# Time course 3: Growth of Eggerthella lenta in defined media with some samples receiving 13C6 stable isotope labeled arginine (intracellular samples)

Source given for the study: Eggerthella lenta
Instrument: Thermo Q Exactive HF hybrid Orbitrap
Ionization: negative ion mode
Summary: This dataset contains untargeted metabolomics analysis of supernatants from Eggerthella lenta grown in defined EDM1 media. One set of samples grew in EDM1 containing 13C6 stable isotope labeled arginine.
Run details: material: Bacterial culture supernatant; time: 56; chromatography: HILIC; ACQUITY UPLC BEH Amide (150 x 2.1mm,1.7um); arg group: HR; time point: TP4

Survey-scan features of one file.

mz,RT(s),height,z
75.0088,306,4.5e4,-
214.9397,306,2.6e4,-
190.9756,306,2.5e4,-
297.8274,306,1.7e4,-
212.0634,306,1.5e4,-
194.1035,306,1.4e4,-
176.9492,306,1.3e4,-
240.8711,306,1.3e4,-
143.0351,307,1.3e4,-
141.0306,308,3.8e4,-
191.9285,308,3.4e4,-
187.9076,308,2.8e4,-
212.1310,308,2.3e4,-
146.9075,308,1.6e4,-
112.9647,308,1.6e4,-
343.8205,308,1.5e4,-
212.0872,308,1.4e4,-
130.0510,309,1.5e5,-
102.0197,309,1.1e5,-
61.9976,309,4.3e4,-
179.9029,309,1.4e4,-
87.0088,309,1.1e5,-
124.9840,309,9.6e4,-
335.8623,309,2.0e4,-
192.9109,310,2.8e4,-
275.8799,310,2.5e4,-
112.0405,310,1.3e4,-
187.8511,311,1.6e4,-
90.9882,312,5.4e4,-
341.8362,313,1.9e4,-
91.0005,313,1.7e4,-
328.8282,313,1.3e4,-
190.9248,314,3.4e4,-
113.0089,314,1.4e4,-
153.9000,316,7.0e4,-
91.0204,316,4.7e4,-
326.8303,316,3.2e4,-
187.9105,316,2.4e4,-
146.9698,317,2.0e4,-
155.8971,318,2.4e4,-
161.0456,318,2.6e4,-
112.0517,318,1.4e4,-
173.1045,318,1.3e4,-
146.9984,318,1.3e4,-
111.0200,319,1.5e5,-
187.8533,319,1.6e4,-
316.8015,319,1.3e4,-
140.9861,320,5.7e4,-
162.9400,320,1.4e4,-
61.9902,320,1.3e4,-
170.9969,321,3.4e4,-
212.1332,321,2.2e4,-
214.9363,324,1.5e4,-
91.0004,325,2.0e4,-
358.8467,325,1.3e4,-
384.8462,327,1.6e4,-
100.9048,327,1.3e4,-
89.0245,327,1.8e5,-
130.0510,327,1.8e5,-
116.9286,327,1.7e5,-
118.0510,327,1.5e5,-
203.1038,327,3.5e4,-
486.7669,327,2.2e4,-
146.9326,327,1.7e4,-
136.8945,327,1.4e4,-
128.0085,327,1.3e4,-
387.8430,328,1.7e4,-
112.9895,329,2.1e4,-
113.0086,329,1.9e4,-
190.8823,329,1.8e4,-
146.9414,329,1.4e4,-
212.0207,330,2.2e4,-
190.9788,330,1.7e4,-
214.0219,330,1.4e4,-
100.9048,330,1.3e4,-
151.0262,330,1.2e5,-
214.8242,330,1.5e4,-
497.1677,330,1.2e4,-
248.0801,331,2.1e4,-
130.0509,334,1.2e5,-
140.9861,334,6.9e4,-
118.0510,335,1.2e5,-
404.8467,335,1.4e4,-
212.0872,337,1.3e4,-
134.0473,338,6.2e4,-
90.9881,338,5.5e4,-
146.0281,338,3.8e4,-
102.0197,339,1.1e5,-
116.0717,339,1.0e5,-
129.0558,339,7.0e4,-
140.9862,339,6.8e4,-
364.8726,339,1.9e4,-
90.9873,340,4.9e4,-
130.0510,342,1.4e5,-
111.0200,342,1.3e5,-
279.0546,342,9.1e4,1
214.8215,342,1.5e4,-
193.0700,342,1.4e4,-
214.0810,342,1.3e4,-
116.9286,343,1.7e5,-
